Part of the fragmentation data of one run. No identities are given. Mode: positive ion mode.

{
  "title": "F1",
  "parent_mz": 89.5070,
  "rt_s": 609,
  "moz": [77.9979, 86.0037, 87.0033],
  "int": [6, 6, 100]
}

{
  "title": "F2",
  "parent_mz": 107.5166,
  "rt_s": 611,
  "moz": [84.0145, 86.0068, 86.1161, 87.0061, 88.9321, 90.9462, 93.0220, 95.0106, 95.1024, 96.0101, 97.0073, 97.9517, 98.0002, 99.0121],
  "int": [28, 100, 10, 38, 14, 11, 16, 76, 5, 43, 19, 10, 13, 11]
}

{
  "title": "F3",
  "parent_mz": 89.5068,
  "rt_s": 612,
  "moz": [77.9995, 86.0051, 87.0032],
  "int": [6, 17, 100]
}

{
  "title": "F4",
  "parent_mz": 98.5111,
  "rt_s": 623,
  "moz": [87.0044, 88.9523, 90.9450, 90.9672, 96.0084],
  "int": [100, 6, 13, 13, 94]
}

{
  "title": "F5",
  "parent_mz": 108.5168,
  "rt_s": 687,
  "moz": [82.0284, 87.0034, 96.0077, 105.0120],
  "int": [26, 40, 100, 66]
}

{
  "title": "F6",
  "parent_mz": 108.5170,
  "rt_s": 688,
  "moz": [77.9970, 86.9816, 87.0019, 87.0747, 96.0087],
  "int": [39, 8, 98, 10, 100]
}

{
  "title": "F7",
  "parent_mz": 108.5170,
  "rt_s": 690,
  "moz": [86.0049, 87.0027, 95.0147, 96.0093, 97.0073, 105.0105],
  "int": [11, 73, 11, 100, 24, 13]
}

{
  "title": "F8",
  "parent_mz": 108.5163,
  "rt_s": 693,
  "moz": [78.0005, 86.0056, 87.0024, 95.9661, 96.0095, 97.0125, 99.0121, 99.9410],
  "int": [22, 11, 52, 15, 100, 16, 8, 11]
}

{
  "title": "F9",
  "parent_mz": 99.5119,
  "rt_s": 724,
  "moz": [74.9375, 79.0002, 87.0035, 88.0001, 88.0662, 89.0017, 89.9441, 92.9954, 97.0094, 97.1209, 98.0056],
  "int": [15, 18, 25, 20, 11, 13, 20, 17, 100, 18, 38]
}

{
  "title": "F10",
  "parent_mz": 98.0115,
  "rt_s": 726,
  "moz": [74.9397, 78.9995, 87.0044, 96.0039, 98.0138],
  "int": [47, 52, 86, 29, 100]
}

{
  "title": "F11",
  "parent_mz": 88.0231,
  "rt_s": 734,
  "moz": [77.9984, 86.0051],
  "int": [100, 59]
}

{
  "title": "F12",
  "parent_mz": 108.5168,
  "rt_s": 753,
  "moz": [86.0059, 87.0035, 96.0082, 99.0093, 105.0162],
  "int": [8, 61, 100, 6, 17]
}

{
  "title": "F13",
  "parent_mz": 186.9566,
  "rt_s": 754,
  "moz": [74.9535, 116.9539, 116.9963, 118.9421, 123.9459, 128.9467, 131.0637, 146.9554, 152.0665, 153.9563, 159.9739, 161.0717, 162.9987, 163.9418, 164.9857, 165.0115, 167.1199, 170.0750, 173.0822, 174.0928, 181.9493, 186.9544],
  "int": [22, 25, 22, 49, 48, 33, 26, 30, 34, 22, 30, 57, 35, 100, 24, 29, 28, 33, 33, 23, 59, 25]
}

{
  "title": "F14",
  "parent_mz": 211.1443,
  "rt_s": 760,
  "moz": [84.0417, 84.9575, 86.0952, 87.0968, 97.0324, 97.9909, 114.0944, 125.9774, 126.0756, 137.0740, 138.1262, 139.1329, 153.0617, 154.0701, 167.0798, 168.1398, 183.1517, 189.0826, 190.0815, 204.9073, 206.0324, 211.1456],
  "int": [3, 3, 40, 2, 5, 4, 5, 4, 3, 4, 13, 3, 2, 3, 4, 3, 12, 6, 5, 4, 3, 100]
}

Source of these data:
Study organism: Homo sapiens
Instrument: maXis
Extract: SPE, 100% methanol elution
Method: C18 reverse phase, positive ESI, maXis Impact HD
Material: culture supernatant
Medium: reinforced clostridial medium
Strain: Bacteroides vulgatus CL09T03C04
Setting: anaerobic
Title: HMP cultures full set
